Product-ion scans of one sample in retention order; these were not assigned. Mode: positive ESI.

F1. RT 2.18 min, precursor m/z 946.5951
{292.3064|11;310.3134|6;441.2149|4;446.3046|6;459.2182|4;459.2282|3;464.3127|100;465.3146|10;539.1947|4;582.2642|2;595.1902|3;649.4009|2;712.5406|4;843.4550|2;845.6232|8;861.4609|6;861.4920|4;886.4853|3;904.5137|30;905.5143|8;922.5299|9;946.5948|66}

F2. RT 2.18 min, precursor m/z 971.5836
{367.2797|2;447.2261|6;486.2987|4;508.2775|68;508.3770|21;570.2067|3;631.2739|2;849.4687|2;849.4968|1;910.5215|3;911.6400|7;971.5822|100}

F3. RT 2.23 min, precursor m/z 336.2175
{84.0870|3;150.0252|2;235.1199|2;295.1948|100;318.1931|2;319.1846|4;319.2814|3}

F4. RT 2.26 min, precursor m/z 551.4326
{88.1140|2;184.0741|3;295.1953|100;464.3141|14;491.1529|2;493.3392|2;534.1827|2;551.4340|86}

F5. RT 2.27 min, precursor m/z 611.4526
{184.0734|6;295.1958|100;313.2035|5;355.2110|2;355.2550|2;431.1049|5;453.1755|3;481.2813|3;491.1300|2;524.3701|29;551.1976|4;551.2637|2;551.4377|96;593.3636|3;611.4507|5}

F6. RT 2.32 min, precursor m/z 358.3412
{59.0635|19;88.1137|6;152.0618|5;165.0701|3;167.0835|2;229.0409|3;256.9646|26;297.9926|2;317.1744|2;340.2455|3;341.0944|100;358.3441|23}

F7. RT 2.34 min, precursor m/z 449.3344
{59.0627|100;60.0680|6;121.1025|16;250.1669|13;310.2715|15;329.0242|24;329.0940|4;329.2336|8;346.3188|8;350.3471|12;366.1769|8;368.3334|10;376.3176|8;376.3354|4;388.9927|16;389.1027|4;389.2071|8;390.2798|16;391.2362|12;391.3764|29;405.0272|16;414.3073|4;431.1909|17;431.3955|13}

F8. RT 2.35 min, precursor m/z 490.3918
{83.0859|4;88.1137|11;100.1133|41;275.2769|5;318.3149|88;328.3207|5;336.3254|100;371.2408|4;389.2043|5;396.4105|5;407.2160|9;407.2460|4;416.2903|15;416.3150|6;429.2100|12;447.2709|4;455.3203|5;472.3158|75;473.3360|5;488.7823|6}

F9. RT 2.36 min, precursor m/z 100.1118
{53.0441|7;55.0583|100;58.0691|5;83.0878|93;100.1151|100}

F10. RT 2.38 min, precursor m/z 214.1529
{81.0731|4;85.0444|15;112.9693|5;113.0357|31;113.9541|3;127.0368|6;127.0868|20;127.0958|6;130.9621|3;131.0824|4;141.0027|5;151.0816|2;155.0840|26;172.9859|12;179.1437|5;197.1292|94;214.1550|100}

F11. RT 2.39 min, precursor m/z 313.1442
{59.0624|11;88.1199|4;91.0555|75;121.0290|4;149.0245|100;181.0824|3;183.1106|5;205.0882|53;239.0774|15;252.9689|3;254.1409|2;271.9349|3;313.1473|72}

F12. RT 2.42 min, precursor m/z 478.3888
{85.0322|3;88.0802|3;88.1135|72;127.0978|4;289.2584|3;306.3082|2;306.3231|6;327.2332|1;418.1772|2;418.1967|4;418.2444|6;459.2304|3;461.2834|3;461.2985|3;478.3831|100}

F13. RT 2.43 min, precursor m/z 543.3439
{59.0622|1;86.0923|1;104.1100|6;162.9501|3;240.0978|2;321.2088|1;341.3156|2;395.1768|21;423.1985|4;437.1712|2;437.1988|7;439.1646|2;439.1975|7;447.2176|1;459.2138|1;459.2333|4;483.1840|7;483.2064|7;483.2882|1;506.2851|4;506.3599|12;506.3885|1;543.3384|100}

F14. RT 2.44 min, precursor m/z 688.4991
{89.0648|1;171.0991|4;177.1130|1;221.1341|1;227.1252|10;245.1346|1;379.2164|1;397.2244|15;415.2290|17;459.2591|2;459.3100|5;465.3528|1;483.3328|1;483.3666|18;503.3028|9;503.3320|7;523.1923|1;547.3452|2;547.3748|1;571.3681|2;589.3610|1;628.2049|2;628.3302|10;653.3580|1;653.4619|26;671.4421|5;671.4788|5;688.5091|100}

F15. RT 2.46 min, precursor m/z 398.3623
{79.0560|1;81.0750|2;100.1147|2;119.0817|1;123.1157|2;145.1001|1;289.2551|2;309.2791|38;315.1370|1;321.1993|3;338.3386|9;353.2823|1;363.2952|6;381.2921|5;398.3590|100}

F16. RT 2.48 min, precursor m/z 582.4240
{184.0748|11;341.3070|6;447.2988|4;459.2116|7;459.2288|2;506.3510|7;520.2527|2;520.2795|11;522.2770|7;524.3720|100;582.4211|15}

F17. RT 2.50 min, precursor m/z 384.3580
{59.0635|100;73.0320|8;88.1140|22;100.1177|6;102.1272|4;123.1192|7;143.0807|3;147.0822|4;165.0812|2;175.9220|5;193.0826|4;227.1203|12;227.1367|4;255.1277|23;283.1692|27;288.9321|14;288.9520|3;297.2231|21;311.1748|3;323.9958|19;324.0338|5;326.3003|6;366.2851|3;367.2299|11;367.2632|6;367.2798|7}

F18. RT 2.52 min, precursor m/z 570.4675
{88.1130|3;131.0742|1;133.0823|1;177.1157|1;215.1277|10;311.2937|18;311.3239|1;371.2224|2;428.9879|2;432.2014|1;443.0336|1;444.9995|2;459.0207|2;466.2345|1;483.3206|1;483.3439|1;510.1223|1;510.3603|2;535.1792|1;535.3083|1;535.3217|2;553.4045|1;570.4707|100}

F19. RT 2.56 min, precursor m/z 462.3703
{86.0976|3;88.1110|4;100.1129|20;147.0644|4;184.0746|100;282.2707|5;296.1542|3;325.0495|11;341.0181|34;403.1378|3;421.2368|4;421.2845|5;427.2749|11;429.0828|16;445.1169|37}

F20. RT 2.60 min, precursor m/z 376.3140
{88.1124|2;100.1109|1;154.9333|1;255.9617|2;256.1548|1;256.9622|16;257.9618|1;293.1148|1;316.0069|3;341.2328|1;341.3061|6;359.3237|1;376.3166|100}

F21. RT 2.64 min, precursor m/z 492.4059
{60.0833|3;86.0985|4;88.1127|4;102.1278|52;125.0046|8;163.0101|3;251.0420|8;251.0558|7;295.1943|8;307.1101|39;363.1715|84;363.2049|2;363.2223|2;397.0793|3;399.0584|5;409.2032|3;409.2460|3;411.0961|10;419.2051|3;419.2345|58;419.2615|2;432.1971|8;432.2337|4;433.2776|11;451.3152|2;474.3832|3;475.1844|5;475.2966|100}

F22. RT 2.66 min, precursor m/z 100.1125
{53.0428|5;55.0573|100;58.0301|2;83.0877|80;100.1140|88}

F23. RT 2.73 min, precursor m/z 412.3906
{55.0580|2;59.0638|28;83.0886|11;88.1136|25;98.9825|3;100.1126|66;102.1291|8;123.1200|2;165.0848|3;166.0755|2;198.1161|6;241.1198|2;294.1938|3;325.2340|3;325.2831|25;352.2036|2;367.2864|3;371.1729|6;371.2585|2;376.3094|2;377.2327|4;377.3320|7;377.3530|2;395.2238|8;395.2583|6;395.3496|8;395.3865|3;412.3898|100}

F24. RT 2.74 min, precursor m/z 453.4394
{59.0633|16;84.0839|22;88.1129|84;100.1135|39;133.0836|12;141.0645|17;143.1517|12;211.0949|20;223.1267|47;239.1508|56;240.1507|88;326.2262|13;333.1443|57;336.3256|19;351.2004|26;354.3378|20;366.2047|27;366.2282|22;369.2339|20;392.9696|28;393.1193|21;393.1823|69;393.2257|41;417.3726|21;418.3463|36;436.3448|15;436.3781|64;453.4442|100}

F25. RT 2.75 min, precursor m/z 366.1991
{88.1146|42;102.1263|3;173.0461|2;177.0854|2;201.0439|10;223.1059|4;279.0959|100;282.1772|3;286.8995|7;331.9579|3;349.2957|17;366.2014|13}

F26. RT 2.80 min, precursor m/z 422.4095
{70.0679|8;71.0909|2;84.0829|3;88.1124|4;100.1111|2;102.1276|1;121.1056|3;133.1025|1;151.0992|2;279.1482|3;319.2831|21;321.1527|5;322.3160|1;327.0399|6;334.3239|16;336.3152|4;336.3274|2;336.3489|1;365.3442|1;379.3663|34;405.3484|14;422.4105|100}

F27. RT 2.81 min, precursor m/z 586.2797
{201.9586|4;243.9704|12;257.9823|3;488.3138|12;498.3734|5;499.3742|15;499.4036|7;525.2295|100;525.2693|5;526.2573|62;526.3001|3}

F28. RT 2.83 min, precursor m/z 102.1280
{58.0680|2;60.0477|39;60.0843|32;102.1295|100}

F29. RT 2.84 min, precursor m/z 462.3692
{86.0981|2;88.1191|1;124.9967|2;125.0028|2;125.0135|1;147.0670|1;184.0751|9;324.9845|1;325.0011|1;325.0291|1;341.0163|8;404.1883|1;429.0921|17;444.2431|3;445.1151|11;462.3706|100}

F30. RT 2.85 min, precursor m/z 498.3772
{100.1160|11;134.0348|11;336.3221|39;336.3379|13;344.9359|15;365.3514|11;372.9712|100;379.3704|34;421.0700|8;466.3179|9;466.3327|45}

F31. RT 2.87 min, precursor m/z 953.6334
{427.2616|2;445.2656|16;488.3097|100;953.6286|80}

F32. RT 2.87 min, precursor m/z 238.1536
{84.0833|19;88.1158|20;88.1244|4;113.0352|2;125.1098|4;126.0676|2;154.0967|2;155.0821|5;193.1678|11;196.1108|24;196.1454|29;196.9080|3;203.0604|11;221.1398|8;221.1505|8;238.1534|100}

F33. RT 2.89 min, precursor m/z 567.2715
{102.1270|10;155.0065|11;294.3167|5;426.3447|6;437.3192|18;437.3419|4;443.2257|84;443.2607|2;446.2365|11;461.2310|56;461.2579|3;466.3315|46;466.3561|6;467.3320|8;504.2686|27;504.2859|39;504.3032|13;505.2754|11;507.2888|38;509.3875|26;509.4102|4;567.2685|100}

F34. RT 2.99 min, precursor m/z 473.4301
{88.0775|2;88.1134|66;413.2688|5;430.3001|2;473.4300|100}

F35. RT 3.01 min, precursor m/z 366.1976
{88.1136|46;89.0625|5;170.0820|3;201.0454|16;223.0995|13;279.0952|100;279.1414|3;283.1754|4;283.2157|5;296.9130|3;306.1562|4;306.1883|4;324.1726|5;324.1942|7;349.2948|9;366.2023|58}

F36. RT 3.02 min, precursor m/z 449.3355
{59.0636|41;88.1171|4;123.1177|2;344.9339|2;364.1910|2;366.2261|3;367.2748|9;375.2333|2;376.3086|4;389.0253|2;389.2146|2;389.2546|15;389.2799|1;449.3358|100}

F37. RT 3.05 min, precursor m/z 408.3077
{57.0753|2;81.0188|13;113.1342|4;121.0290|2;122.0565|3;149.0224|62;150.0939|4;164.1119|3;165.1147|4;167.0316|14;178.1186|10;206.1539|9;220.1631|3;220.1690|2;221.1754|47;222.1829|7;248.1646|5;249.1704|8;250.1767|68;261.1467|2;266.1729|32;279.1632|7;294.1661|2;362.3050|19;391.2859|35;391.3447|3;406.2898|26;408.3086|100}

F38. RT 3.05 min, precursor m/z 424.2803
{59.0593|2;89.0634|3;133.0893|6;239.1504|24;266.1425|3;308.2930|3;323.2270|100;325.2836|10;341.2345|6;364.2671|13;383.2449|16;383.2798|7;407.2579|3;407.3298|11;407.4188|4;424.2851|32}

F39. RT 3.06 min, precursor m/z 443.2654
{256.2625|3;309.2104|31;323.2262|100;341.2417|3;383.2486|20;383.2817|10;401.2945|3;425.3773|3;443.2693|42}

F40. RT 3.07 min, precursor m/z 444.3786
{59.0632|19;88.1137|1;100.1117|9;121.0643|1;165.0896|2;175.9160|1;185.1166|2;185.1291|1;309.1997|1;309.2146|2;309.2384|1;310.2113|12;315.1796|4;323.2216|7;323.2548|1;323.3154|1;324.2282|25;342.2560|1;384.2488|5;384.2827|2;386.2019|2;426.3787|2;427.3004|8;427.3614|1;427.3696|2;444.3785|100}

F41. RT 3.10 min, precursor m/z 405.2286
{135.0218|1;149.0189|2;219.0677|2;233.1293|1;323.2162|5;323.2306|9;345.0774|2;347.2359|2;363.2024|4;364.2508|2;405.2307|100}

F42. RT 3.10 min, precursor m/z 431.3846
{88.1137|4;163.1544|1;209.0755|7;311.2927|2;312.2979|21;330.2444|7;390.2573|5;413.2405|5;431.3861|100}

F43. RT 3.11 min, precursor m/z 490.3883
{83.0877|1;100.1129|47;149.0250|2;309.2479|2;310.2534|4;313.2724|1;327.2516|2;370.2727|1;389.2573|5;391.2821|5;405.2714|1;407.2246|3;430.2058|2;430.2784|3;430.3112|2;431.3036|2;455.3362|4;490.3865|100}

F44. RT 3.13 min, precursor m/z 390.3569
{57.0756|2;84.0830|3;88.1141|5;100.1119|5;102.1285|2;149.0359|3;222.1020|2;269.9633|4;279.1574|4;307.1462|2;307.1653|5;313.2670|4;313.2776|6;316.2267|4;324.2445|2;329.2419|11;329.9368|2;330.2458|100;348.9889|10;349.0554|12;349.0734|2;355.0607|13;355.2866|22;373.1045|8;373.1820|5;373.2708|4;373.2975|5;390.3538|64}

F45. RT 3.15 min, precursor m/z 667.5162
{309.2092|21;323.2254|36;341.2362|1;383.2444|5;607.4949|29;667.5156|100}

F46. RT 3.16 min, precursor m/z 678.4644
{86.0965|1;184.0713|18;333.2652|1;334.2527|1;334.3278|23;350.2962|1;351.3056|5;493.3893|1;618.3116|1;660.5113|4;661.4457|1;678.4690|100}

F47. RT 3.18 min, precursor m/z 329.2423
{62.0632|2;98.9854|16;174.9920|8;176.9875|4;181.0517|1;183.0662|1;250.9993|5;253.0011|6;268.2778|1;311.3017|1;311.3174|2;312.1511|2;312.2963|6;329.2436|100}

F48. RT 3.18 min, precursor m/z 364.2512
{88.1118|2;149.0240|4;253.2524|10;254.2453|7;254.2712|5;255.2580|9;269.9657|2;281.1693|2;281.2036|4;323.2262|100;327.2892|8;329.2935|70;329.3105|13;341.2349|4;347.1837|3;347.3068|73;364.2535|10}

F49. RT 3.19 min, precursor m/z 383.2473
{323.2256|100;341.2386|3}

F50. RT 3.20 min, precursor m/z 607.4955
{323.2259|100;341.2291|6;485.2294|9;547.2526|11;563.2458|3}

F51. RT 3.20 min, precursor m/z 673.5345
{329.2430|100;367.2805|13;389.2506|2;613.5021|21;631.5074|7;673.5336|62}

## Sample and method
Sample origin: Mus musculus
Health: control
Material: sciatic nerve
Enos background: +/+
Genotype: db/m
Data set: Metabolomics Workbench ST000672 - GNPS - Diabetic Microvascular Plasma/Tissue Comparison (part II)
